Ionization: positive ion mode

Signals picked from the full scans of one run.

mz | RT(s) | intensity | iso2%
84.960 | 31 | 8.1e5 | -
186.925 | 31 | 1.7e5 | -
298.045 | 31 | 8.1e4 | -
196.171 | 31 | 6.5e4 | -
279.097 | 31 | 5.6e4 | -
113.034 | 33 | 2.2e4 | -
219.017 | 33 | 6.6e4 | -
174.992 | 33 | 1.0e5 | -
169.034 | 33 | 5.2e4 | -
188.023 | 33 | 3.2e4 | -
204.123 | 34 | 4.6e5 | -
134.116 | 34 | 2.7e4 | -
123.056 | 34 | 6.9e5 | -
133.031 | 34 | 5.9e4 | -
150.057 | 34 | 2.5e4 | -
137.047 | 35 | 2.9e6 | -
119.035 | 35 | 4.7e4 | -
137.317 | 35 | 4.2e4 | -
159.027 | 36 | 1.5e5 | -
220.999 | 36 | 1.3e5 | -
348.069 | 40 | 6.7e4 | 2
153.041 | 40 | 2.7e5 | -
130.048 | 41 | 2.7e4 | -
248.149 | 42 | 9.1e4 | -
202.180 | 45 | 1.2e5 | -
152.056 | 47 | 2.6e4 | -
329.027 | 49 | 3.8e4 | 2
267.059 | 50 | 6.5e4 | 2
136.076 | 51 | 1.4e5 | -
165.054 | 51 | 9.8e4 | -
182.081 | 51 | 8.8e4 | -
119.048 | 51 | 4.2e4 | -
147.044 | 51 | 3.7e4 | -
123.044 | 51 | 5.5e4 | -
266.033 | 51 | 2.5e4 | -
216.053 | 60 | 4.1e4 | -
132.100 | 60 | 4.1e4 | -
214.920 | 61 | 8.5e5 | -
84.960 | 61 | 8.1e5 | -
474.840 | 61 | 1.8e5 | -
362.891 | 61 | 2.5e4 | -
88.953 | 61 | 2.2e4 | -
290.086 | 74 | 3.0e4 | 2
268.103 | 74 | 2.6e5 | 1
136.062 | 74 | 7.6e4 | -
236.070 | 81 | 2.1e4 | -
152.056 | 87 | 5.9e4 | -
137.047 | 88 | 1.0e6 | -
559.150 | 88 | 6.8e5 | 3
291.070 | 88 | 4.8e5 | 1
353.041 | 88 | 5.9e4 | -
220.999 | 88 | 4.3e4 | -
559.392 | 88 | 3.1e4 | -
307.045 | 88 | 1.3e5 | 6
214.920 | 91 | 7.9e5 | -
84.960 | 91 | 7.5e5 | -
186.925 | 91 | 1.7e5 | -
238.887 | 91 | 8.5e4 | -
97.992 | 91 | 6.4e4 | -
316.055 | 91 | 3.0e4 | -
362.890 | 91 | 2.4e4 | -
158.027 | 92 | 2.1e4 | -
173.078 | 99 | 3.6e4 | -
214.090 | 100 | 6.0e4 | -
128.019 | 102 | 2.8e4 | -
203.034 | 104 | 2.1e4 | -
143.998 | 105 | 1.8e5 | -
273.955 | 105 | 2.7e4 | -
188.066 | 106 | 3.9e4 | -
120.082 | 114 | 1.8e6 | -
166.086 | 114 | 3.1e5 | 1
250.038 | 114 | 4.2e4 | -
118.065 | 114 | 2.2e4 | -
103.055 | 114 | 2.2e5 | -
95.049 | 114 | 2.7e4 | -
320.096 | 116 | 9.5e4 | 1
250.093 | 118 | 5.9e4 | -
214.920 | 121 | 8.0e5 | -
84.960 | 121 | 7.4e5 | -
474.839 | 121 | 1.7e5 | -
298.045 | 121 | 6.5e4 | -
362.890 | 121 | 2.4e4 | -
172.073 | 126 | 5.3e5 | -
128.046 | 126 | 1.0e5 | -
217.104 | 127 | 3.5e5 | 1
230.141 | 128 | 9.9e4 | -
384.116 | 128 | 4.6e4 | 3
315.147 | 133 | 1.7e5 | 4
232.154 | 133 | 5.0e4 | -
417.245 | 134 | 2.5e4 | -
302.195 | 135 | 5.4e4 | -
261.130 | 138 | 7.3e4 | -
298.097 | 138 | 1.4e5 | 3
136.062 | 138 | 3.3e4 | -
243.184 | 140 | 5.3e4 | -
188.071 | 140 | 8.8e5 | 1
146.060 | 140 | 1.1e5 | -
485.358 | 140 | 8.9e4 | 4
118.066 | 140 | 5.7e4 | -
205.097 | 140 | 3.6e4 | -
170.060 | 140 | 2.3e4 | -
577.260 | 143 | 2.7e4 | -
305.158 | 147 | 3.0e4 | -
155.155 | 147 | 8.4e4 | -
214.920 | 151 | 8.1e5 | -
84.960 | 151 | 7.6e5 | -
298.045 | 151 | 5.2e4 | -
349.183 | 153 | 2.9e4 | -
709.937 | 156 | 4.8e4 | -
710.220 | 156 | 3.5e4 | -
709.793 | 156 | 3.2e4 | -
827.921 | 156 | 2.6e4 | -
828.421 | 156 | 2.5e4 | -
710.078 | 157 | 4.7e4 | -
828.090 | 157 | 3.5e4 | -
710.362 | 157 | 2.2e4 | -
316.212 | 157 | 3.3e5 | 1
207.148 | 157 | 3.7e4 | -
652.804 | 157 | 2.3e4 | -
617.361 | 162 | 1.1e5 | 4
758.973 | 162 | 5.9e4 | -
777.883 | 162 | 3.2e4 | -
758.772 | 163 | 4.9e4 | -
759.170 | 163 | 4.9e4 | -
948.461 | 163 | 3.5e4 | -
759.373 | 163 | 3.1e4 | -
948.208 | 163 | 2.8e4 | -
749.373 | 163 | 2.1e4 | -
478.236 | 165 | 2.3e4 | -
478.488 | 165 | 2.3e4 | -
278.119 | 165 | 3.7e4 | -
599.389 | 166 | 2.2e4 | 6
235.181 | 171 | 9.6e5 | 1
565.604 | 172 | 3.1e4 | -
219.150 | 180 | 2.5e4 | -
134.097 | 180 | 2.1e4 | -
241.130 | 180 | 2.1e4 | -
214.920 | 181 | 8.7e5 | -
84.961 | 181 | 7.7e5 | -
88.954 | 181 | 2.2e4 | -
255.945 | 182 | 2.3e4 | -
258.215 | 185 | 4.8e4 | -
515.419 | 185 | 2.3e4 | 5
243.206 | 187 | 2.7e4 | -
726.337 | 187 | 2.3e4 | -
239.088 | 190 | 2.8e4 | -
182.191 | 190 | 5.4e4 | -
339.046 | 196 | 2.6e4 | 8
299.108 | 198 | 2.2e4 | -
769.148 | 200 | 2.8e4 | -
705.224 | 200 | 2.3e4 | -
769.331 | 201 | 2.4e4 | -
329.186 | 209 | 1.0e5 | -
311.175 | 209 | 3.9e4 | -
214.920 | 211 | 8.7e5 | -
84.960 | 211 | 7.7e5 | -
298.046 | 211 | 4.1e4 | -
171.148 | 213 | 2.2e4 | -
218.212 | 213 | 7.1e4 | -
233.077 | 217 | 1.2e5 | -
914.093 | 227 | 3.0e4 | -
914.297 | 227 | 2.7e4 | -
761.912 | 227 | 2.7e4 | -
913.889 | 227 | 2.2e4 | -
214.920 | 241 | 8.5e5 | -
84.960 | 241 | 7.4e5 | -
298.045 | 241 | 3.4e4 | -
471.183 | 253 | 2.3e4 | -
246.244 | 256 | 1.4e5 | -
435.167 | 256 | 8.6e4 | 47
187.127 | 256 | 3.9e4 | 5
261.110 | 264 | 1.4e5 | 1
214.920 | 271 | 8.2e5 | -
84.960 | 271 | 7.2e5 | -
298.046 | 271 | 3.3e4 | -
158.154 | 279 | 7.3e4 | -
292.153 | 284 | 4.7e4 | -
369.106 | 288 | 4.9e4 | 2
274.276 | 294 | 4.5e5 | 1
299.183 | 294 | 3.0e4 | -
230.249 | 296 | 4.4e4 | -
142.976 | 296 | 2.6e4 | -
125.987 | 296 | 1.7e5 | -
290.269 | 298 | 4.6e4 | -
214.920 | 301 | 8.7e5 | -
84.960 | 301 | 7.3e5 | -
186.925 | 301 | 1.7e5 | -
298.046 | 301 | 3.4e4 | -
362.891 | 301 | 2.5e4 | -
200.236 | 304 | 3.4e4 | -
288.291 | 306 | 4.2e4 | -
242.285 | 308 | 1.8e5 | -
478.294 | 310 | 3.9e4 | 4
538.350 | 311 | 2.5e4 | -
230.246 | 313 | 2.2e4 | -
387.323 | 320 | 7.4e4 | 2
536.334 | 321 | 2.4e4 | 5
346.198 | 327 | 3.7e4 | 2
429.368 | 327 | 3.5e4 | -
459.245 | 327 | 1.1e6 | 2
